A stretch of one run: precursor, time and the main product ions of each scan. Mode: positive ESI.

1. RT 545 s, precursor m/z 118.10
# peak_mz,Height [%]
58.0657,100
72.9364,91
71.9294,41
89.9398,30
59.0735,29
55.9353,22
59.9320,8
76.9307,6
56.0491,3

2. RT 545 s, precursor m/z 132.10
# peak_mz,Height [%]
90.9027,100
72.9377,81
73.9422,38
71.9321,25
90.9429,24
55.9349,21
89.9376,18
72.9291,16
62.9805,15
73.9329,15
62.9267,14
89.9448,12
88.0115,12
56.9350,11
61.9284,10
90.9362,8
103.9523,4

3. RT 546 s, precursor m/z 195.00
# peak_mz,Height [%]
79.0531,100
163.0765,96
136.0423,52
135.1087,52
149.1381,37
135.1210,35
121.0273,33
77.0379,26
149.0734,18
107.0886,16

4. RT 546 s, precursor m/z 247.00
# peak_mz,Height [%]
229.1421,100
232.0967,37
171.0987,29
125.0975,11
172.8629,7
143.0733,6
204.0697,5
55.0562,4
93.0679,4
145.0942,4
211.1501,3
81.0777,3
97.1043,3
229.1152,2

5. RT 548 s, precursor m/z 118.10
# peak_mz,Height [%]
58.0654,100
72.9369,96
71.9294,39
55.9352,33
89.9389,30
59.0726,21
59.0815,3
56.9432,3

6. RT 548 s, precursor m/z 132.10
# peak_mz,Height [%]
72.9370,100
90.9032,82
89.9390,39
73.9391,39
62.9284,33
62.9863,20
113.9568,17
113.9758,17
55.9325,16
71.9272,15
71.9366,13
90.9355,11
86.0970,11
73.0290,7
103.9537,4
77.0348,3

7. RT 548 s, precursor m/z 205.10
# peak_mz,Height [%]
187.0809,100
121.0629,80
130.9264,63
72.0462,47
149.0174,45
129.0717,42
105.0699,37
91.0560,35
177.1263,24
133.0590,21

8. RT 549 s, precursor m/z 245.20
# peak_mz,Height [%]
95.0804,100

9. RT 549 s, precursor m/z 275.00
# peak_mz,Height [%]
144.0443,100
243.8228,27
128.0569,20
126.9381,20
258.1071,14
229.0791,13

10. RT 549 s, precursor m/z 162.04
# peak_mz,Height [%]
73.0280,100
116.0699,37
70.0659,8
144.0681,7
146.0905,5

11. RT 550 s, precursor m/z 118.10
# peak_mz,Height [%]
58.0654,100
72.9362,85
71.9277,33
59.0729,31
55.9336,27
89.9378,25
76.9294,3
58.9415,3

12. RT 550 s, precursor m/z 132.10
# peak_mz,Height [%]
90.9028,100
73.9376,70
72.9372,59
113.9587,43
71.9300,28
89.9408,27
62.9290,27
55.9330,18
90.9425,17
102.9515,9
56.9351,9
61.9283,7
103.9565,3

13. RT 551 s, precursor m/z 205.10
# peak_mz,Height [%]
130.9062,100
149.0234,80
146.0572,79
145.0984,79
55.0529,65
172.0940,29

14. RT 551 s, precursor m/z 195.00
# peak_mz,Height [%]
163.0769,100
95.0524,38
77.0390,34
121.0636,25
82.0176,21
91.0532,15

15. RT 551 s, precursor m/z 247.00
# peak_mz,Height [%]
229.1436,100
171.1022,21
83.0835,10
125.0936,8
55.0540,6
211.1326,6
79.0536,6
173.1335,5
107.0843,5
202.8804,4
189.1107,4
153.0986,4
175.1302,3
125.0573,2

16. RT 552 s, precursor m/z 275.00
# peak_mz,Height [%]
144.0413,100
115.0386,76
125.0970,59
113.9388,28
87.0467,16
257.1307,14
97.0963,9

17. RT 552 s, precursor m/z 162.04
# peak_mz,Height [%]
73.0278,100
116.0690,42
70.0675,20
115.9537,15
131.0717,7

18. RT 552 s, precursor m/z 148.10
# peak_mz,Height [%]
77.0420,100

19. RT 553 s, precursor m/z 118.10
# peak_mz,Height [%]
58.0645,100
72.9372,92
71.9291,32
59.0721,32
55.9336,26
89.9389,12
56.9404,5
76.9283,4
89.9476,3
59.9325,3

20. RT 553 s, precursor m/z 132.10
# peak_mz,Height [%]
90.9030,100
72.9318,74
90.9390,37
90.9763,37
71.9289,36
73.9363,33
62.9311,30
103.9565,27
86.0957,16
77.0395,4
62.9801,3
61.9282,3

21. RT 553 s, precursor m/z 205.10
# peak_mz,Height [%]
146.0570,100
188.0700,45
145.9172,30
133.0604,29
129.0714,19
91.0517,16
159.0836,10

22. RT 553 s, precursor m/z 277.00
# peak_mz,Height [%]
277.1415,100
277.0821,7
277.0410,5
277.1783,2
277.1115,1

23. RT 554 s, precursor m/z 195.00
# peak_mz,Height [%]
163.0795,100
177.0926,83
91.0558,75
167.0683,61
167.0793,61
121.0643,34
79.0541,28
107.0898,16

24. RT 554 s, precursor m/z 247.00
# peak_mz,Height [%]
229.1420,100
171.0987,27
125.0970,24
97.0997,12
189.1328,9
113.0600,7
55.0547,5
83.0842,4
79.0534,4
173.1351,4
172.8677,4
125.1108,4

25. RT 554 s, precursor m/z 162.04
# peak_mz,Height [%]
73.0284,100
116.0701,68
70.0664,20
144.0699,8

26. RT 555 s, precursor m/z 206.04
# peak_mz,Height [%]
55.9373,100
117.0593,36

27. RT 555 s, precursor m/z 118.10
# peak_mz,Height [%]
58.0648,100
72.9369,96
71.9284,48
55.9349,37
59.0730,32
89.9395,26
76.9291,11
92.0541,5
59.9298,4
56.9392,4
56.0471,4
61.9272,3

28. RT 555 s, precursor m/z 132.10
# peak_mz,Height [%]
90.9034,100
71.9265,88
72.9326,76
90.9401,62
73.9370,61
89.9384,51
62.9296,45
72.9382,32
103.9532,31
55.9338,25
113.9639,24
90.9179,13
72.9222,11
62.9847,10
56.9351,7
113.9547,5

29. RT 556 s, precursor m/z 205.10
# peak_mz,Height [%]
158.9334,100
149.0166,73
81.0687,71
55.9338,59
149.0245,48
163.1095,25
146.0641,24

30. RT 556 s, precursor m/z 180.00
# peak_mz,Height [%]
120.9511,100

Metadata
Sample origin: Mus musculus
MS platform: ABI Sciex 5600 TripleTOF
Study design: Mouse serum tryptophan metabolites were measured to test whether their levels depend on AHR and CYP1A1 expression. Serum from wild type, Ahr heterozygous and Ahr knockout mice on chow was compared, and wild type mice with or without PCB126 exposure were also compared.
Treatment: none (chow diet)
Material: serum
Genotype: Ahr heterozygous (Ahr+/-)
Sample: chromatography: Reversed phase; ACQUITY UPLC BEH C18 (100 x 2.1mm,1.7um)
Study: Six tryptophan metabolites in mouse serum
